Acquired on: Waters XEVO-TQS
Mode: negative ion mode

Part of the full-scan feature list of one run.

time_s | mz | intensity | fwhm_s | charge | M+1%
42 | 279.125 | 2.4e7 | 11 | - | -
42 | 278.805 | 2.4e7 | 11 | - | -
42 | 254.670 | 2.0e7 | 16 | - | -
42 | 255.566 | 1.5e7 | 18 | - | -
42 | 254.606 | 1.2e7 | 16 | - | -
42 | 255.630 | 1.1e7 | 11 | - | -
42 | 256.462 | 9.7e6 | 13 | - | -
42 | 256.078 | 9.0e6 | 11 | - | -
42 | 255.822 | 8.4e6 | 11 | - | -
42 | 255.886 | 8.3e6 | 21 | - | -
42 | 255.758 | 8.2e6 | 18 | - | -
42 | 255.694 | 8.1e6 | 18 | - | -
42 | 256.270 | 7.3e6 | 16 | - | -
42 | 255.950 | 7.1e6 | 13 | - | -
42 | 256.206 | 6.9e6 | 18 | - | -
42 | 256.526 | 6.8e6 | 16 | - | -
42 | 256.014 | 6.6e6 | 18 | - | -
42 | 256.142 | 6.4e6 | 18 | - | -
42 | 256.334 | 6.3e6 | 24 | - | -
42 | 256.590 | 3.8e6 | 18 | - | -
42 | 227.334 | 3.6e6 | 16 | - | -
42 | 134.759 | 3.1e6 | 21 | - | -
42 | 135.079 | 2.5e6 | 26 | - | -
42 | 311.005 | 2.3e6 | 34 | - | -
42 | 157.103 | 2.1e6 | 26 | - | -
42 | 159.216 | 2.0e6 | 32 | - | -
42 | 134.631 | 2.0e6 | 11 | - | -
42 | 134.695 | 1.8e6 | 26 | - | -
45 | 117.153 | 2.9e6 | 37 | - | -
45 | 137.256 | 2.8e6 | 16 | - | -
45 | 93.272 | 2.4e6 | 71 | - | -
45 | 267.218 | 2.4e6 | 40 | - | -
45 | 264.913 | 2.3e6 | 21 | - | -
45 | 114.592 | 2.1e6 | 32 | - | -
47 | 117.217 | 2.5e6 | 50 | - | -
50 | 151.725 | 1.9e6 | 145 | - | -
53 | 168.563 | 2.0e6 | 29 | - | -
53 | 114.528 | 1.9e6 | 53 | - | -
55 | 170.932 | 2.4e6 | 42 | - | -
55 | 137.064 | 2.1e6 | 76 | - | -
55 | 121.250 | 1.7e6 | 37 | - | -
58 | 478.787 | 3.8e6 | 13 | - | -
58 | 499.143 | 1.9e6 | 11 | - | -
61 | 172.340 | 3.5e6 | 45 | - | -
61 | 170.612 | 2.4e6 | 21 | - | -
61 | 146.539 | 1.9e6 | 45 | - | -
63 | 125.796 | 1.7e6 | 18 | - | -
66 | 478.979 | 2.3e6 | 47 | - | -
66 | 499.079 | 2.0e6 | 87 | - | -
66 | 118.881 | 1.8e6 | 16 | - | -
69 | 171.380 | 2.8e6 | 61 | - | -
69 | 233.031 | 2.2e6 | 32 | - | -
71 | 114.720 | 2.7e6 | 45 | - | -
71 | 93.080 | 2.4e6 | 63 | - | -
71 | 232.967 | 1.9e6 | 203 | - | -
71 | 137.192 | 1.7e6 | 16 | - | -
74 | 284.374 | 2.1e6 | 61 | - | -
74 | 136.936 | 1.9e6 | 29 | - | -
76 | 62.027 | 7.4e6 | 258 | - | -
76 | 146.795 | 3.0e6 | 32 | - | -
76 | 147.051 | 2.9e6 | 16 | - | -
76 | 479.363 | 2.0e6 | 105 | - | -
76 | 171.060 | 1.8e6 | 100 | - | -
76 | 268.754 | 1.8e6 | 66 | - | -
79 | 123.939 | 2.4e6 | 92 | - | -
79 | 267.154 | 2.3e6 | 42 | - | -
79 | 157.103 | 1.8e6 | 18 | - | -
79 | 121.122 | 1.8e6 | 18 | - | -
82 | 269.330 | 2.5e6 | 16 | - | -
82 | 498.247 | 2.4e6 | 34 | - | -
82 | 264.977 | 2.0e6 | 58 | - | -
82 | 499.015 | 1.9e6 | 40 | - | -
84 | 92.695 | 3.4e6 | 11 | - | -
84 | 135.719 | 2.2e6 | 34 | - | -
84 | 632.476 | 2.0e6 | 47 | - | -
84 | 479.555 | 1.8e6 | 124 | - | -
87 | 479.491 | 1.9e6 | 95 | - | -
87 | 158.639 | 1.8e6 | 42 | - | -
87 | 264.657 | 1.7e6 | 16 | - | -
90 | 147.244 | 2.5e6 | 40 | - | -
90 | 283.734 | 2.5e6 | 71 | - | -
90 | 267.025 | 2.5e6 | 63 | - | -
90 | 137.000 | 2.1e6 | 32 | - | -
90 | 120.930 | 2.1e6 | 55 | - | -
90 | 201.022 | 1.9e6 | 13 | - | -
90 | 268.818 | 1.8e6 | 26 | - | -
92 | 89.110 | 2.2e6 | 26 | - | -
92 | 478.787 | 1.8e6 | 121 | - | -
92 | 266.961 | 1.7e6 | 63 | - | -
95 | 146.603 | 3.1e6 | 63 | - | -
95 | 267.089 | 2.8e6 | 40 | - | -
95 | 93.208 | 2.4e6 | 45 | - | -
95 | 93.336 | 1.9e6 | 34 | - | -
98 | 232.775 | 2.9e6 | 8 | - | -
98 | 169.203 | 2.1e6 | 50 | - | -
100 | 266.769 | 2.1e6 | 71 | - | -
100 | 123.747 | 1.8e6 | 45 | - | -
103 | 61.963 | 7.4e6 | 163 | - | -
103 | 62.283 | 4.5e6 | 108 | - | -
103 | 136.104 | 1.9e6 | 42 | - | -
103 | 283.990 | 1.8e6 | 42 | - | -
105 | 61.707 | 6.4e6 | 187 | - | -
105 | 146.667 | 2.8e6 | 21 | - | -
105 | 170.676 | 2.1e6 | 116 | - | -
105 | 88.982 | 1.8e6 | 26 | - | -
108 | 146.923 | 4.6e6 | 29 | - | -
108 | 479.043 | 2.2e6 | 42 | - | -
108 | 137.192 | 2.1e6 | 29 | - | -
108 | 146.539 | 2.0e6 | 37 | - | -
111 | 168.883 | 3.0e6 | 40 | - | -
113 | 169.011 | 2.6e6 | 16 | - | -
113 | 170.932 | 2.5e6 | 13 | - | -
113 | 168.499 | 1.9e6 | 21 | - | -
113 | 283.798 | 1.9e6 | 24 | - | -
116 | 255.950 | 2.7e6 | 21 | - | -
116 | 170.868 | 2.1e6 | 129 | - | -
119 | 170.740 | 2.8e6 | 32 | - | -
119 | 114.592 | 1.8e6 | 50 | - | -
121 | 168.563 | 2.1e6 | 24 | - | -
124 | 136.616 | 1.7e6 | 40 | - | -
127 | 119.265 | 1.8e6 | 16 | - | -
127 | 170.996 | 1.7e6 | 55 | - | -
129 | 152.301 | 2.1e6 | 16 | - | -
134 | 61.835 | 6.7e6 | 116 | - | -
134 | 61.771 | 6.5e6 | 103 | - | -
137 | 267.089 | 2.2e6 | 37 | - | -
137 | 266.705 | 2.0e6 | 53 | - | -
137 | 264.977 | 1.7e6 | 34 | - | -
137 | 284.182 | 1.7e6 | 116 | - | -
142 | 232.775 | 2.5e6 | 42 | - | -
142 | 171.380 | 2.0e6 | 29 | - | -
142 | 256.462 | 2.0e6 | 87 | - | -
142 | 268.946 | 1.8e6 | 126 | - | -
142 | 232.839 | 1.7e6 | 32 | - | -
145 | 88.918 | 3.3e6 | 16 | - | -
145 | 256.526 | 1.7e6 | 105 | - | -
148 | 62.155 | 7.3e6 | 153 | - | -
148 | 168.819 | 2.8e6 | 42 | - | -
148 | 152.109 | 2.6e6 | 42 | - | -
148 | 256.270 | 1.9e6 | 24 | - | -
148 | 135.783 | 1.8e6 | 47 | - | -
148 | 479.043 | 1.7e6 | 45 | - | -
150 | 62.091 | 7.3e6 | 277 | - | -
150 | 264.785 | 2.4e6 | 84 | - | -
150 | 479.171 | 2.3e6 | 26 | - | -
150 | 62.347 | 2.0e6 | 16 | - | -
153 | 61.515 | 3.8e6 | 18 | - | -
153 | 136.808 | 2.4e6 | 24 | - | -
156 | 137.064 | 2.7e6 | 37 | - | -
156 | 115.232 | 1.8e6 | 37 | - | -
158 | 157.231 | 2.2e6 | 37 | - | -
158 | 137.000 | 2.1e6 | 37 | - | -
158 | 265.361 | 1.7e6 | 21 | - | -
163 | 89.046 | 2.1e6 | 63 | - | -
166 | 499.015 | 2.3e6 | 61 | - | -
166 | 89.174 | 1.9e6 | 26 | - | -
166 | 479.107 | 1.8e6 | 16 | - | -
166 | 283.926 | 1.7e6 | 63 | - | -
169 | 93.208 | 2.9e6 | 13 | - | -
169 | 256.206 | 2.4e6 | 13 | - | -
169 | 88.662 | 1.7e6 | 42 | - | -
171 | 61.579 | 4.6e6 | 153 | - | -
171 | 146.859 | 3.7e6 | 29 | - | -
171 | 146.987 | 3.2e6 | 24 | - | -
171 | 146.539 | 2.4e6 | 47 | - | -
171 | 201.022 | 1.9e6 | 24 | - | -
171 | 146.603 | 1.9e6 | 26 | - | -
174 | 88.982 | 2.6e6 | 55 | - | -
174 | 232.711 | 2.2e6 | 21 | - | -
174 | 217.411 | 2.1e6 | 74 | - | -
174 | 156.783 | 2.0e6 | 50 | - | -
177 | 156.719 | 2.3e6 | 24 | - | -
177 | 88.854 | 2.2e6 | 50 | - | -
177 | 265.105 | 1.7e6 | 95 | - | -
179 | 89.302 | 2.3e6 | 45 | - | -
179 | 157.295 | 2.1e6 | 13 | - | -
179 | 156.591 | 2.0e6 | 24 | - | -
182 | 171.508 | 2.9e6 | 24 | - | -
182 | 282.582 | 1.9e6 | 66 | - | -
184 | 499.143 | 2.3e6 | 11 | - | -
184 | 690.723 | 1.8e6 | 32 | - | -
187 | 256.334 | 2.0e6 | 47 | - | -
187 | 498.311 | 1.8e6 | 18 | - | -
187 | 171.060 | 1.7e6 | 21 | - | -
190 | 146.731 | 3.5e6 | 34 | - | -
190 | 172.468 | 1.7e6 | 34 | - | -
192 | 478.723 | 2.4e6 | 53 | - | -
192 | 137.128 | 2.2e6 | 121 | - | -
192 | 151.789 | 1.9e6 | 21 | - | -
192 | 137.192 | 1.9e6 | 116 | - | -
192 | 136.808 | 1.7e6 | 82 | - | -
195 | 478.147 | 4.3e6 | 16 | - | -
195 | 141.417 | 2.0e6 | 53 | - | -
195 | 168.755 | 1.9e6 | 76 | - | -
195 | 156.975 | 1.9e6 | 34 | - | -
195 | 127.781 | 1.7e6 | 63 | - | -
198 | 146.923 | 3.5e6 | 37 | - | -
198 | 498.439 | 2.3e6 | 24 | - | -
198 | 127.973 | 2.1e6 | 18 | - | -
198 | 170.804 | 1.7e6 | 40 | - | -
200 | 135.911 | 2.2e6 | 29 | - | -
200 | 265.041 | 1.9e6 | 69 | - | -
200 | 201.342 | 1.8e6 | 26 | - | -
206 | 141.225 | 5.3e6 | 132 | - | -
208 | 157.039 | 2.0e6 | 92 | - | -
208 | 140.457 | 1.9e6 | 61 | - | -
208 | 171.636 | 1.7e6 | 42 | - | -
211 | 180.407 | 1.9e6 | 26 | - | -
213 | 147.179 | 3.8e6 | 29 | - | -
213 | 146.795 | 3.6e6 | 11 | - | -
216 | 201.022 | 1.9e6 | 37 | - | -
219 | 92.952 | 2.3e6 | 16 | - | -
219 | 124.131 | 2.2e6 | 37 | - | -
219 | 168.563 | 1.8e6 | 50 | - | -
219 | 93.016 | 1.8e6 | 32 | - | -
221 | 152.109 | 2.8e6 | 18 | - | -
221 | 168.883 | 2.0e6 | 63 | - | -
221 | 451.582 | 1.9e6 | 26 | - | -
224 | 266.961 | 2.0e6 | 45 | - | -
224 | 266.897 | 1.8e6 | 42 | - | -
227 | 283.862 | 2.2e6 | 34 | - | -
232 | 232.775 | 2.4e6 | 40 | - | -
232 | 152.237 | 2.4e6 | 24 | - | -
232 | 266.769 | 2.3e6 | 18 | - | -
232 | 114.976 | 2.1e6 | 129 | - | -
232 | 498.951 | 2.1e6 | 40 | - | -
232 | 283.670 | 1.8e6 | 40 | - | -
235 | 266.833 | 2.9e6 | 18 | - | -
235 | 232.839 | 2.3e6 | 26 | - | -
235 | 341.093 | 2.3e6 | 21 | - | -
235 | 123.683 | 1.9e6 | 50 | - | -
240 | 165.042 | 7.0e6 | 21 | - | -
240 | 164.914 | 6.8e6 | 53 | - | -
240 | 164.850 | 6.1e6 | 95 | - | -
240 | 164.978 | 6.0e6 | 69 | - | -
240 | 164.529 | 5.1e6 | 11 | - | -
240 | 165.234 | 5.0e6 | 29 | - | -
240 | 120.866 | 3.4e6 | 61 | - | -
240 | 174.773 | 2.3e6 | 21 | - | -
242 | 165.170 | 5.0e6 | 90 | - | -
242 | 120.994 | 2.8e6 | 74 | - | -
242 | 341.221 | 2.1e6 | 13 | - | -
242 | 284.118 | 1.9e6 | 47 | - | -
242 | 120.674 | 1.8e6 | 63 | - | -
245 | 88.662 | 1.9e6 | 18 | - | -
245 | 120.610 | 1.7e6 | 34 | - | -
248 | 341.029 | 2.7e6 | 21 | - | -
248 | 136.744 | 2.0e6 | 55 | - | -
248 | 267.089 | 1.7e6 | 61 | - | -
250 | 136.936 | 2.2e6 | 32 | - | -
250 | 88.790 | 1.9e6 | 42 | - | -
250 | 479.491 | 1.7e6 | 26 | - | -
253 | 499.015 | 1.8e6 | 21 | - | -
258 | 164.722 | 5.1e6 | 55 | - | -
258 | 255.758 | 2.9e6 | 24 | - | -
258 | 121.314 | 1.9e6 | 63 | - | -
261 | 449.661 | 2.7e6 | 24 | - | -
261 | 180.407 | 1.7e6 | 37 | - | -
264 | 62.219 | 7.0e6 | 74 | - | -
264 | 121.058 | 2.6e6 | 55 | - | -
264 | 128.165 | 2.4e6 | 24 | - | -
264 | 146.539 | 1.9e6 | 47 | - | -
266 | 165.362 | 2.9e6 | 18 | - | -
266 | 450.878 | 1.7e6 | 26 | - | -
269 | 121.250 | 2.3e6 | 45 | - | -
269 | 256.206 | 2.0e6 | 50 | - | -
271 | 165.106 | 6.3e6 | 55 | - | -
271 | 147.115 | 3.8e6 | 34 | - | -
271 | 116.769 | 2.6e6 | 26 | - | -
271 | 121.186 | 2.2e6 | 66 | - | -
271 | 117.025 | 1.7e6 | 90 | - | -
274 | 120.930 | 2.4e6 | 21 | - | -
274 | 146.603 | 1.9e6 | 26 | - | -
274 | 117.153 | 1.7e6 | 45 | - | -
277 | 164.786 | 6.2e6 | 47 | - | -
279 | 136.808 | 1.7e6 | 24 | - | -
282 | 164.593 | 4.5e6 | 79 | - | -
282 | 165.298 | 3.6e6 | 111 | - | -
282 | 121.122 | 3.0e6 | 21 | - | -
282 | 200.701 | 1.9e6 | 63 | - | -
282 | 265.233 | 1.8e6 | 26 | - | -
282 | 200.829 | 1.8e6 | 90 | - | -
285 | 180.215 | 2.6e6 | 34 | - | -
285 | 341.093 | 1.7e6 | 42 | - | -
287 | 498.311 | 2.2e6 | 16 | - | -
287 | 340.773 | 1.7e6 | 50 | - | -
290 | 268.754 | 1.8e6 | 13 | - | -
293 | 164.465 | 2.1e6 | 47 | - | -
293 | 114.656 | 1.7e6 | 32 | - | -
293 | 498.823 | 1.7e6 | 61 | - | -
295 | 498.439 | 1.8e6 | 61 | - | -
300 | 146.667 | 2.7e6 | 18 | - | -
300 | 201.150 | 2.1e6 | 42 | - | -
300 | 120.738 | 2.1e6 | 26 | - | -
300 | 180.407 | 1.8e6 | 13 | - | -
303 | 116.897 | 1.8e6 | 24 | - | -
303 | 451.454 | 1.7e6 | 34 | - | -
311 | 88.854 | 2.2e6 | 29 | - | -
314 | 168.755 | 2.0e6 | 69 | - | -
314 | 135.015 | 1.8e6 | 18 | - | -
316 | 137.320 | 2.1e6 | 24 | - | -
316 | 119.265 | 1.8e6 | 18 | - | -
319 | 119.201 | 2.2e6 | 29 | - | -
319 | 200.765 | 1.9e6 | 26 | - | -
319 | 89.238 | 1.7e6 | 42 | - | -
322 | 93.080 | 2.0e6 | 18 | - | -
322 | 137.192 | 1.7e6 | 11 | - | -
324 | 172.596 | 2.0e6 | 21 | - | -
324 | 256.142 | 1.9e6 | 40 | - | -
327 | 120.802 | 2.8e6 | 29 | - | -
327 | 340.901 | 1.7e6 | 66 | - | -
329 | 114.720 | 2.4e6 | 29 | - | -
329 | 118.817 | 1.8e6 | 74 | - | -
332 | 151.853 | 2.2e6 | 18 | - | -
335 | 255.630 | 3.1e6 | 24 | - | -
337 | 94.872 | 2.8e6 | 26 | - | -
337 | 179.895 | 2.7e6 | 42 | - | -
337 | 450.878 | 1.8e6 | 53 | - | -
340 | 136.808 | 2.5e6 | 24 | - | -
340 | 180.343 | 2.1e6 | 37 | - | -
340 | 264.849 | 1.9e6 | 71 | - | -
343 | 146.731 | 2.5e6 | 18 | - | -
345 | 256.078 | 1.9e6 | 21 | - | -
345 | 498.439 | 1.9e6 | 26 | - | -
353 | 154.606 | 2.0e6 | 37 | - | -
356 | 499.079 | 1.9e6 | 55 | - | -
364 | 127.909 | 2.1e6 | 26 | - | -
364 | 116.704 | 1.8e6 | 21 | - | -
364 | 123.683 | 1.8e6 | 13 | - | -
366 | 264.785 | 1.8e6 | 47 | - | -
366 | 208.960 | 1.8e6 | 26 | - | -
369 | 136.744 | 2.0e6 | 45 | - | -
372 | 140.969 | 3.4e6 | 29 | - | -
372 | 154.862 | 2.2e6 | 37 | - | -
374 | 266.833 | 1.9e6 | 42 | - | -
379 | 59.402 | 1.9e6 | 111 | - | -
385 | 451.518 | 1.9e6 | 40 | - | -
385 | 197.244 | 1.8e6 | 29 | - | -
385 | 154.734 | 1.8e6 | 58 | - | -
385 | 232.839 | 1.8e6 | 40 | - | -
387 | 116.961 | 2.1e6 | 29 | - | -
387 | 255.694 | 1.9e6 | 71 | - | -
395 | 136.808 | 2.1e6 | 47 | - | -
395 | 498.887 | 2.0e6 | 42 | - | -
395 | 137.000 | 1.8e6 | 32 | - | -
398 | 478.467 | 1.8e6 | 16 | - | -
401 | 477.827 | 2.1e6 | 26 | - | -
401 | 146.795 | 1.8e6 | 24 | - | -
403 | 265.233 | 1.8e6 | 66 | - | -
406 | 172.468 | 2.3e6 | 21 | - | -
406 | 292.953 | 1.7e6 | 42 | - | -
408 | 286.935 | 2.0e6 | 8 | - | -
411 | 217.283 | 1.9e6 | 42 | - | -
414 | 201.022 | 2.0e6 | 47 | - | -
414 | 146.987 | 1.7e6 | 21 | - | -
416 | 196.988 | 2.5e6 | 40 | - | -
416 | 217.347 | 2.0e6 | 24 | - | -
416 | 477.955 | 1.8e6 | 24 | - | -
419 | 121.314 | 2.0e6 | 18 | - | -
422 | 140.585 | 1.8e6 | 55 | - | -
422 | 128.165 | 1.8e6 | 18 | - | -
424 | 216.771 | 2.8e6 | 37 | - | -
424 | 140.777 | 2.6e6 | 24 | - | -
427 | 116.833 | 2.0e6 | 34 | - | -
432 | 97.113 | 3.9e6 | 21 | - | -
432 | 240.906 | 1.8e6 | 29 | - | -
435 | 217.155 | 3.3e6 | 87 | - | -
435 | 216.578 | 2.9e6 | 21 | - | -
435 | 97.241 | 2.8e6 | 21 | - | -
435 | 96.665 | 2.3e6 | 21 | - | -
435 | 293.017 | 2.3e6 | 50 | - | -
435 | 240.714 | 2.1e6 | 16 | - | -
437 | 164.658 | 5.3e6 | 24 | - | -
437 | 97.177 | 3.8e6 | 21 | - | -
437 | 96.793 | 3.4e6 | 21 | - | -
437 | 96.857 | 3.1e6 | 16 | - | -
437 | 194.491 | 2.5e6 | 21 | - | -
437 | 120.930 | 2.5e6 | 76 | - | -
437 | 119.265 | 2.5e6 | 13 | - | -
437 | 120.802 | 2.4e6 | 16 | - | -
437 | 114.912 | 2.4e6 | 11 | - | -
437 | 96.601 | 2.3e6 | 18 | - | -
437 | 96.537 | 2.1e6 | 16 | - | -
437 | 195.132 | 2.0e6 | 26 | - | -
440 | 165.234 | 5.0e6 | 32 | - | -
440 | 216.899 | 4.5e6 | 79 | - | -
440 | 217.091 | 4.3e6 | 24 | - | -
440 | 217.027 | 4.3e6 | 34 | - | -
440 | 96.921 | 3.9e6 | 21 | - | -
440 | 165.298 | 3.5e6 | 40 | - | -
440 | 97.049 | 3.5e6 | 18 | - | -
440 | 96.985 | 3.2e6 | 18 | - | -
440 | 237.065 | 2.3e6 | 21 | - | -
440 | 208.896 | 2.3e6 | 40 | - | -
440 | 498.503 | 2.2e6 | 16 | - | -
440 | 134.695 | 1.8e6 | 21 | - | -
440 | 120.738 | 1.7e6 | 69 | - | -
443 | 95.256 | 3.4e6 | 18 | - | -
443 | 128.293 | 2.4e6 | 24 | - | -
443 | 120.674 | 1.8e6 | 40 | - | -
